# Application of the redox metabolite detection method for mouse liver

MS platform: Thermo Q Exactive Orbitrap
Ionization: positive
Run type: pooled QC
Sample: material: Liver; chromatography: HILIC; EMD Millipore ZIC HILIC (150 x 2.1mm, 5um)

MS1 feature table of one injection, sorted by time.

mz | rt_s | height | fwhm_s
233.915 | 183 | 1.1e5 | 12
417.040 | 183 | 1.0e5 | 26
901.803 | 183 | 5.2e4 | 148
834.753 | 183 | 4.9e4 | 11
476.322 | 183 | 4.7e4 | 154
431.129 | 184 | 1.7e5 | 30
235.913 | 184 | 1.2e5 | 12
431.384 | 184 | 9.2e4 | 67
149.013 | 184 | 8.2e4 | 18
294.227 | 184 | 6.1e4 | 75
400.254 | 184 | 5.9e4 | 149
294.170 | 184 | 5.5e4 | 15
422.337 | 184 | 5.4e4 | 188
366.212 | 184 | 4.9e4 | 17
278.269 | 184 | 3.5e4 | 12
415.042 | 186 | 1.7e5 | 29
877.803 | 186 | 1.2e5 | 149
304.212 | 186 | 1.1e5 | 16
102.055 | 186 | 8.0e4 | 13
103.955 | 186 | 7.2e4 | 19
284.934 | 186 | 5.3e4 | 20
142.123 | 186 | 5.1e4 | 191
929.834 | 186 | 4.1e4 | 14
285.200 | 186 | 3.9e4 | 28
258.170 | 186 | 3.8e4 | 6
268.960 | 187 | 1.7e5 | 30
123.091 | 187 | 1.6e5 | 6
878.814 | 187 | 1.4e5 | 67
247.107 | 187 | 1.1e5 | 18
684.612 | 187 | 9.3e4 | 57
372.065 | 187 | 7.6e4 | 75
305.160 | 187 | 7.5e4 | 17
435.300 | 187 | 6.9e4 | 63
155.107 | 187 | 6.2e4 | 49
712.644 | 187 | 5.7e4 | 30
369.351 | 187 | 5.7e4 | 35
214.253 | 187 | 5.3e4 | 57
208.154 | 187 | 4.7e4 | 13
153.091 | 187 | 4.4e4 | 20
463.147 | 187 | 3.9e4 | 35
752.514 | 187 | 3.8e4 | 14
155.081 | 189 | 2.4e5 | 18
123.018 | 189 | 2.0e5 | 10
460.269 | 189 | 1.0e5 | 46
234.077 | 189 | 9.8e4 | 75
465.376 | 189 | 7.7e4 | 75
144.927 | 189 | 7.4e4 | 42
477.950 | 189 | 6.9e4 | 28
188.128 | 189 | 5.1e4 | 14
708.487 | 189 | 5.0e4 | 119
137.071 | 189 | 5.0e4 | 12
205.137 | 189 | 4.7e4 | 17
768.705 | 189 | 4.1e4 | 31
146.165 | 189 | 3.9e4 | 15
224.089 | 189 | 3.9e4 | 10
141.091 | 189 | 3.6e4 | 18
930.847 | 190 | 1.7e5 | 64
573.491 | 190 | 1.5e5 | 72
123.064 | 190 | 1.3e5 | 12
339.264 | 190 | 1.1e5 | 67
253.191 | 190 | 1.1e5 | 21
472.339 | 190 | 7.2e4 | 51
308.279 | 190 | 7.0e4 | 24
166.097 | 190 | 6.3e4 | 66
192.168 | 190 | 5.8e4 | 208
284.331 | 190 | 5.8e4 | 51
118.086 | 190 | 5.6e4 | 26
157.134 | 190 | 5.5e4 | 37
101.096 | 190 | 5.3e4 | 124
175.048 | 190 | 5.2e4 | 6
97.991 | 190 | 5.0e4 | 31
167.107 | 190 | 4.3e4 | 173
127.112 | 190 | 4.1e4 | 23
370.431 | 190 | 4.0e4 | 32
87.399 | 190 | 3.9e4 | 13
201.087 | 190 | 3.7e4 | 71
80.049 | 192 | 1.5e5 | 13
128.953 | 192 | 1.5e5 | 39
119.060 | 192 | 8.2e4 | 12
471.105 | 192 | 8.1e4 | 36
209.154 | 192 | 8.1e4 | 58
207.159 | 192 | 7.9e4 | 212
862.783 | 192 | 6.6e4 | 61
170.118 | 192 | 5.5e4 | 26
254.058 | 192 | 5.5e4 | 9
250.051 | 192 | 5.2e4 | 42
267.134 | 192 | 4.9e4 | 15
621.439 | 192 | 4.3e4 | 158
421.321 | 192 | 4.2e4 | 27
226.090 | 192 | 3.8e4 | 15
79.041 | 193 | 1.9e5 | 15
836.768 | 193 | 9.1e4 | 66
90.055 | 193 | 6.2e4 | 12
834.753 | 193 | 5.3e4 | 42
600.520 | 195 | 1.0e5 | 55
408.272 | 195 | 8.7e4 | 46
454.066 | 195 | 7.8e4 | 16
851.787 | 195 | 7.5e4 | 76
875.787 | 195 | 7.3e4 | 58
852.797 | 195 | 7.1e4 | 51
